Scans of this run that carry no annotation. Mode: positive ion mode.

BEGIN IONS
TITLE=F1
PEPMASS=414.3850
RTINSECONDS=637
135.088 37
183.168 33
211.094 42
240.181 37
242.946 33
263.144 50
266.962 37
281.072 38
312.304 37
315.068 32
330.161 40
332.226 100
333.140 35
333.223 38
356.127 43
369.199 50
374.295 52
397.295 43
END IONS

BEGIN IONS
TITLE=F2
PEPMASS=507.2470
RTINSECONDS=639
152.063 58
157.099 58
158.984 73
161.105 55
193.093 94
251.130 100
251.214 58
265.135 64
266.936 55
313.267 67
321.007 55
343.054 67
400.973 73
418.239 61
420.894 58
436.249 79
490.134 64
499.783 61
END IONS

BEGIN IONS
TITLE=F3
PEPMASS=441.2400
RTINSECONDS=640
80.946 18
110.033 11
124.050 7
137.057 6
182.055 5
182.068 7
226.181 8
231.101 6
245.085 16
258.822 6
272.066 18
273.078 100
273.091 31
322.089 7
395.273 7
401.227 7
423.288 14
439.153 13
END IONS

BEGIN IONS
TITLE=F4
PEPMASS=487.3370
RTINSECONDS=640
186.157 17
217.081 17
227.113 23
236.002 20
237.001 27
237.019 68
277.144 21
295.121 27
328.032 17
359.203 22
365.147 100
387.175 25
395.294 20
405.220 17
425.325 21
441.153 20
470.367 17
487.333 88
END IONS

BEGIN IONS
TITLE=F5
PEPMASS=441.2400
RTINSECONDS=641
137.059 11
168.038 5
182.058 5
273.078 100
274.088 6
END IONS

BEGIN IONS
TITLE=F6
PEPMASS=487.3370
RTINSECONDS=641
123.083 40
140.058 100
222.970 42
225.100 42
227.115 33
235.141 97
273.102 42
305.229 80
316.224 45
324.137 78
346.173 48
351.201 55
359.195 43
364.156 33
364.191 52
446.299 33
447.255 42
470.287 38
END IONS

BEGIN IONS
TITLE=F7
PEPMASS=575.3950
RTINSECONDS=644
216.132 35
357.223 100
364.781 37
375.306 43
411.822 43
443.294 46
464.788 35
489.048 35
490.115 37
491.323 37
495.836 56
508.345 33
516.276 48
522.334 33
527.328 52
535.357 63
540.359 33
558.344 33
END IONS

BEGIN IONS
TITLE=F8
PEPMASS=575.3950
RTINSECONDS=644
64.984 97
176.936 89
259.130 57
261.151 65
267.161 100
301.799 62
321.939 54
335.205 65
389.237 70
434.945 65
453.694 54
455.338 54
471.166 54
475.872 57
492.087 57
515.405 68
522.326 70
533.568 92
END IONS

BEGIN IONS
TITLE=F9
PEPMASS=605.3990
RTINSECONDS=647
147.044 53
191.063 56
218.872 53
265.043 71
296.181 74
321.117 62
439.148 88
475.280 53
487.329 56
489.002 100
496.363 68
565.314 65
END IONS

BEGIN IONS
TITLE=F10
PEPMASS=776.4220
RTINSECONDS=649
133.089 3
156.074 3
177.137 3
228.241 3
251.984 3
315.189 3
443.166 3
464.266 3
512.363 3
533.722 3
590.262 3
725.734 12
736.443 3
737.162 3
743.642 3
746.415 3
762.027 3
776.427 100
END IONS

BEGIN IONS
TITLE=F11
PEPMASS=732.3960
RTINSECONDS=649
167.114 3
194.113 2
237.023 2
373.261 3
374.167 3
392.016 2
431.282 2
485.107 2
533.251 2
547.109 2
548.185 4
556.044 2
632.883 2
648.808 2
650.959 3
700.626 2
714.442 3
732.404 100
END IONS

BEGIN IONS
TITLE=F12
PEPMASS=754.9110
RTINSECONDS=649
130.094 2
227.208 3
336.145 1
343.996 3
401.146 2
413.365 2
477.567 2
514.366 2
552.292 2
559.002 2
628.989 2
642.827 2
645.150 2
647.458 2
694.656 3
694.869 2
703.739 2
754.915 100
END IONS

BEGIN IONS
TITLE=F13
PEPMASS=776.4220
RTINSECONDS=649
105.068 2
191.133 2
322.308 3
429.257 4
436.305 6
528.102 2
573.321 3
577.926 2
592.205 2
612.908 5
637.250 5
669.835 3
675.292 2
690.868 3
756.096 3
758.338 2
776.429 100
END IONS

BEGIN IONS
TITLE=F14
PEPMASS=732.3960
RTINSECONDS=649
59.047 2
105.073 2
133.088 4
177.107 2
335.211 2
353.245 6
371.178 2
385.201 3
402.232 2
463.252 5
502.516 2
525.951 4
560.086 2
577.769 3
596.927 2
622.570 2
643.405 2
732.400 100
END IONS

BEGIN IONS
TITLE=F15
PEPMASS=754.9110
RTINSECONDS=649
177.112 1
216.112 3
219.177 1
304.249 2
377.814 1
470.288 2
540.397 1
542.843 2
597.537 2
598.733 3
632.803 2
637.307 1
646.471 3
654.194 1
673.422 2
678.890 2
697.485 2
754.922 100
END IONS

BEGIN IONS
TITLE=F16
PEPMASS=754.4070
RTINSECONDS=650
105.069 2
120.967 2
339.279 1
356.891 1
361.210 1
461.765 1
508.796 1
551.533 3
571.484 2
588.078 2
615.068 2
618.127 1
657.386 2
665.622 1
673.272 2
687.083 2
714.019 1
754.415 100
END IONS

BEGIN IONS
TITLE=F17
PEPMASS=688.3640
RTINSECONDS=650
105.066 43
131.075 84
133.093 68
148.008 66
177.121 100
254.983 70
331.163 61
344.160 75
359.318 48
365.245 55
442.132 45
475.286 45
555.428 48
579.296 61
596.335 55
657.335 82
670.586 66
671.340 50
END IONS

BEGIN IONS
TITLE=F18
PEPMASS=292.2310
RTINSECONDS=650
91.056 100
98.100 39
124.990 40
152.057 37
153.067 63
157.007 42
180.138 56
194.101 54
201.045 49
233.104 46
234.141 81
248.205 42
249.158 54
250.167 54
251.045 49
251.053 84
251.128 56
275.199 39
END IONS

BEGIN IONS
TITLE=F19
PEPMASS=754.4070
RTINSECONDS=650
147.052 2
233.127 2
266.179 2
281.045 2
369.703 1
383.054 2
468.113 1
480.706 3
501.177 1
503.782 1
505.098 2
565.195 2
644.348 2
653.092 2
657.000 2
668.934 2
740.112 1
754.418 100
END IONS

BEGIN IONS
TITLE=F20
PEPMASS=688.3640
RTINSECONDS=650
89.059 37
105.071 72
105.076 100
162.961 45
166.920 29
214.122 56
371.141 57
414.999 55
459.944 39
499.828 33
525.321 30
528.779 42
532.497 29
564.965 40
597.857 30
638.467 65
661.413 42
671.190 37
END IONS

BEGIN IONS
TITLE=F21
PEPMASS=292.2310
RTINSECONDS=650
67.054 27
79.055 56
109.103 100
153.069 34
155.104 28
163.040 48
163.150 31
168.902 51
173.131 28
177.078 28
184.175 28
201.049 38
215.029 32
233.031 34
250.156 34
251.046 62
263.079 44
264.100 39
END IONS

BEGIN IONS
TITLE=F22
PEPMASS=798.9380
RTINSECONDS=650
301.081 4
437.084 7
450.770 3
516.809 4
520.661 3
532.622 4
599.339 7
666.990 4
667.781 6
673.434 4
677.953 6
710.396 4
711.459 5
754.201 4
761.481 8
787.074 4
791.251 7
798.942 100
END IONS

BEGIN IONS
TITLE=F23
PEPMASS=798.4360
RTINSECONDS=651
181.137 4
247.130 4
348.800 4
440.251 4
531.244 6
538.629 8
589.058 4
591.827 4
611.076 6
627.268 4
629.322 4
630.528 4
694.960 5
712.348 4
763.211 7
798.444 100
END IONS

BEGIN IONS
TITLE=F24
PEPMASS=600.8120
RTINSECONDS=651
131.088 100
134.094 34
204.107 46
258.152 35
267.197 91
277.214 37
301.074 34
309.146 34
312.986 38
317.660 55
487.340 40
488.140 37
500.324 83
552.306 38
565.270 38
572.339 54
584.439 46
596.292 51
END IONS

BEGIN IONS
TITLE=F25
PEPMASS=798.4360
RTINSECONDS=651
281.048 17
361.233 15
468.737 10
512.931 12
526.152 14
546.950 10
587.204 10
643.349 11
659.004 17
716.943 24
755.389 11
756.315 14
798.427 100
END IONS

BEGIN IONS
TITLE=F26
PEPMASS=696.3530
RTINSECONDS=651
95.046 8
105.062 10
105.069 12
231.154 6
273.191 6
275.163 6
293.198 6
330.299 11
393.217 14
402.154 6
470.758 8
495.606 6
614.957 14
655.305 6
655.333 10
666.857 8
678.907 7
696.362 100
END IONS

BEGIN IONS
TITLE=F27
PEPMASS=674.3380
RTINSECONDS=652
103.057 41
217.134 26
245.069 23
249.151 19
291.279 21
294.152 20
390.156 19
396.754 23
413.099 35
423.242 19
440.343 24
453.193 22
551.949 26
610.890 20
633.445 25
644.848 58
652.354 100
652.834 25
END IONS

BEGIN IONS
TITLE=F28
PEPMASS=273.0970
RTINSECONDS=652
93.976 42
95.089 47
107.087 29
114.095 32
118.981 37
147.110 23
164.118 24
190.950 51
191.977 41
212.147 24
212.156 43
215.084 94
216.100 35
226.867 25
230.109 100
244.087 25
245.118 23
259.131 44
END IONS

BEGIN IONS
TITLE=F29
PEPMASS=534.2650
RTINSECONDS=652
115.113 42
122.065 31
142.061 23
165.047 23
169.083 32
199.093 26
255.020 26
269.048 53
310.999 26
329.160 100
349.071 36
352.353 85
413.184 56
417.471 27
435.995 29
482.250 33
495.097 46
523.269 26
END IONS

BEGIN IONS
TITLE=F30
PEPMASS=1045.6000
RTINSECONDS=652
639.308 1
702.002 1
702.176 1
774.334 1
785.923 1
839.607 1
900.630 1
916.700 1
924.041 1
940.462 1
964.956 1
987.145 1
993.094 1
1004.974 1
1011.182 1
1045.585 100
END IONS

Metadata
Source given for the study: cover crops
Preparation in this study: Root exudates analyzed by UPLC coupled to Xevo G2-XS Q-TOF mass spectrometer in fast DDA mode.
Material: root exudate
Data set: CoverCrop RootExudates LCMS/MS DDA
MassIVE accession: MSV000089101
